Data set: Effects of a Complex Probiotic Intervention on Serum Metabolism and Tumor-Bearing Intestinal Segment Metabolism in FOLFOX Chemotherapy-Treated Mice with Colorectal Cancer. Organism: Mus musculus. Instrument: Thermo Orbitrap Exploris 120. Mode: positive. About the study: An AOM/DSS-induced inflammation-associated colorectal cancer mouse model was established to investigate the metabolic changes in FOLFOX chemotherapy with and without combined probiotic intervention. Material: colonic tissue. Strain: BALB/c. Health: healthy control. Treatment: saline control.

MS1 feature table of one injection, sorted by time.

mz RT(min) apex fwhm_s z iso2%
205.118 2.80 1.6e6 5 1 -
893.136 2.80 1.5e6 3 1 36
697.101 2.80 1.5e6 3 1 -
830.628 2.80 1.2e6 3 1 -
127.021 2.80 1.2e6 4 - -
1143.165 2.80 1.0e6 3 - -
822.115 2.80 9.8e5 3 2 -
228.109 2.80 9.4e5 3 - -
884.622 2.80 9.0e5 3 1 35
270.010 2.80 6.6e5 6 - -
242.079 2.80 6.1e5 3 - -
1081.657 2.80 6.0e5 3 - -
630.073 2.80 5.4e5 3 - -
697.602 2.80 5.4e5 3 - -
1145.165 2.80 5.4e5 3 - -
1080.658 2.80 5.2e5 3 - -
637.066 2.80 5.0e5 5 2 -
163.978 2.80 5.0e5 9 - -
575.556 2.80 4.9e5 5 2 -
768.622 2.80 4.5e5 3 - -
1010.636 2.80 4.3e5 3 - -
505.058 2.80 3.5e5 3 - -
762.080 2.80 3.5e5 4 2 -
258.110 2.80 3.2e5 3 - -
887.095 2.80 3.1e5 4 - -
888.094 2.80 2.9e5 4 2 -
156.077 2.80 2.9e5 7 - -
159.113 2.80 2.5e5 10 - -
950.600 2.80 2.3e5 4 - -
833.573 2.80 2.2e5 3 - -
183.076 2.80 2.0e5 6 - -
708.095 2.80 2.0e5 3 - -
163.050 2.80 2.0e5 11 - -
134.117 2.80 1.8e5 5 - -
246.145 2.81 1.6e6 3 - -
108.011 2.81 1.1e6 4 - -
155.081 2.81 7.7e5 3 - -
955.643 2.81 7.6e5 3 2 -
699.574 2.81 7.4e5 4 2 -
127.019 2.81 6.2e5 4 - -
831.129 2.81 5.7e5 3 - -
643.107 2.81 5.3e5 3 - -
947.130 2.81 5.3e5 3 - -
300.192 2.81 5.2e5 3 - -
396.022 2.81 4.9e5 7 2 -
393.078 2.81 4.7e5 3 - -
885.123 2.81 4.5e5 3 2 -
190.082 2.81 3.9e5 3 - -
457.532 2.81 3.7e5 5 1 -
187.036 2.81 3.4e5 4 - -
645.555 2.81 1.9e5 4 - -
168.044 2.82 1.3e6 3 - -
175.053 2.82 1.2e6 3 - -
207.080 2.82 7.6e5 3 - -
574.558 2.82 7.3e5 5 2 -
645.054 2.82 5.2e5 5 1 -
148.060 2.82 5.1e5 5 - -
707.562 2.82 4.5e5 5 - -
332.517 2.82 3.8e5 5 - -
242.150 2.82 3.7e5 3 - -
824.587 2.82 3.7e5 4 1 -
243.134 2.82 3.4e5 4 - -
513.049 2.82 2.2e5 5 - -
101.071 2.82 2.1e5 11 - -
361.244 2.82 1.8e5 5 - -
701.571 2.82 1.8e5 4 - -
387.036 2.83 3.1e6 6 2 -
127.123 2.83 1.3e6 9 1 -
148.004 2.83 9.2e5 10 - -
274.165 2.83 9.0e5 3 - -
160.097 2.83 5.6e5 10 - -
512.050 2.83 3.8e5 5 2 -
168.065 2.83 3.8e5 5 - -
898.083 2.83 3.4e5 5 1 -
152.070 2.83 3.1e5 10 - -
389.033 2.83 2.4e5 6 - -
314.136 2.84 3.4e6 3 1 -
158.165 2.84 3.4e6 13 - -
773.076 2.84 1.7e6 7 1 34
398.020 2.84 1.6e6 8 1 24
523.048 2.84 1.6e6 8 1 18
413.997 2.84 1.6e6 8 1 -
83.060 2.84 1.5e6 13 - -
189.018 2.84 1.4e6 10 1 14
314.032 2.84 1.2e6 9 1 22
648.058 2.84 1.1e6 7 - -
246.022 2.84 1.0e6 11 - -
539.021 2.84 9.0e5 7 1 -
148.097 2.84 7.0e5 3 - -
120.048 2.84 6.9e5 11 - -
398.203 2.84 6.1e5 3 - -
84.081 2.84 6.0e5 10 - -
649.053 2.84 3.9e5 4 - -
650.050 2.84 3.0e5 7 - -
656.043 2.84 2.8e5 3 - -
585.550 2.84 2.6e5 4 - -
87.055 2.84 2.6e5 9 - -
291.016 2.84 2.3e5 9 - -
593.535 2.84 2.2e5 6 - -
781.058 2.84 2.1e5 5 - -
232.041 2.84 1.8e5 9 - -
188.176 2.85 2.5e6 17 - -
112.087 2.85 2.2e6 12 - -
204.995 2.85 1.6e6 11 - -
398.033 2.85 1.5e6 9 - -
114.066 2.85 1.1e6 27 - -
330.010 2.85 1.0e6 9 - -
276.101 2.85 7.5e5 3 - -
273.006 2.85 6.6e5 9 - -
288.983 2.85 6.4e5 9 - -
743.159 2.85 5.1e5 3 - -
97.076 2.85 4.1e5 13 - -
147.113 2.85 3.6e5 12 - -
102.037 2.85 3.2e5 8 - -
325.162 2.85 2.7e5 3 - -
202.107 2.85 2.4e5 3 - -
129.102 2.85 2.2e5 17 - -
274.092 2.85 2.0e5 5 - -
104.071 2.87 2.7e6 3 - -
493.130 2.87 2.0e6 3 1 13
143.118 2.87 1.7e6 3 - -
243.101 2.87 1.5e6 3 - -
618.145 2.87 7.6e5 3 - -
120.109 2.87 7.1e5 9 - -
176.164 2.87 3.3e5 4 - -
126.091 2.87 3.2e5 3 - -
102.093 2.87 3.2e5 3 - -
234.027 2.87 2.4e5 3 - -
269.161 2.88 1.6e6 5 1 -
265.070 2.88 9.2e5 4 1 18
200.077 2.88 4.0e5 3 - -
390.084 2.88 3.3e5 3 - -
435.975 2.88 2.7e5 5 - -
200.176 2.88 2.5e5 14 - -
219.097 2.88 2.5e5 3 - -
241.103 2.88 2.4e5 3 - -
120.114 2.88 2.2e5 3 - -
287.052 2.88 2.1e5 4 - -
670.034 2.88 2.0e5 3 - -
120.106 2.89 1.3e6 8 - -
352.124 2.89 9.4e5 4 1 -
101.107 2.89 5.9e5 8 - -
334.113 2.89 3.9e5 5 - -
310.964 2.89 3.8e5 6 - -
420.000 2.89 3.4e5 5 - -
294.988 2.89 3.3e5 4 - -
374.106 2.89 3.3e5 5 - -
420.017 2.89 3.1e5 5 - -
233.113 2.89 2.8e5 3 - -
120.117 2.89 2.3e5 3 - -
222.059 2.89 2.1e5 5 - -
264.101 2.89 2.0e5 2 - -
122.108 2.89 1.8e5 9 - -
169.986 2.90 8.9e5 7 - -
371.229 2.90 8.7e5 3 - -
274.187 2.90 6.3e5 7 - -
278.117 2.90 4.3e5 5 - -
223.031 2.90 3.9e5 3 - -
274.274 2.90 3.2e5 18 - -
371.265 2.90 2.3e5 7 - -
332.956 2.90 2.2e5 4 - -
245.972 2.90 2.2e5 6 - -
229.994 2.90 2.0e5 7 - -
124.073 2.90 1.9e5 6 - -
162.112 2.91 1.7e6 3 - -
165.054 2.91 1.4e6 3 - -
232.154 2.91 8.0e5 3 - -
106.086 2.91 7.3e5 3 - -
329.065 2.91 6.5e5 3 - -
164.109 2.91 6.1e5 8 - -
316.187 2.91 6.0e5 4 - -
136.076 2.91 5.6e5 3 - -
147.044 2.91 4.8e5 3 - -
272.160 2.91 4.1e5 3 - -
307.096 2.91 3.0e5 3 - -
119.118 2.92 3.0e6 7 - -
299.118 2.92 1.0e6 3 - -
309.138 2.92 6.7e5 3 1 -
188.128 2.92 6.5e5 5 - -
315.093 2.92 6.1e5 3 - -
264.071 2.92 5.9e5 3 - -
419.107 2.92 5.8e5 3 - -
192.123 2.92 4.9e5 18 - -
185.960 2.92 4.9e5 7 - -
180.102 2.92 4.6e5 3 - -
184.003 2.92 3.6e5 6 - -
174.112 2.92 3.2e5 6 - -
168.025 2.92 2.7e5 5 - -
276.180 2.93 2.1e6 3 - -
141.066 2.93 1.0e6 5 - -
161.128 2.93 8.0e5 4 - -
318.191 2.93 6.9e5 3 - -
299.069 2.93 5.1e5 3 - -
188.074 2.93 2.9e5 5 - -
189.179 2.93 2.8e5 15 - -
180.978 2.93 2.5e5 7 - -
145.133 2.93 2.5e5 5 - -
256.038 2.94 2.6e5 4 - -
130.086 2.96 2.8e6 3 - -
214.039 2.96 2.2e6 3 - -
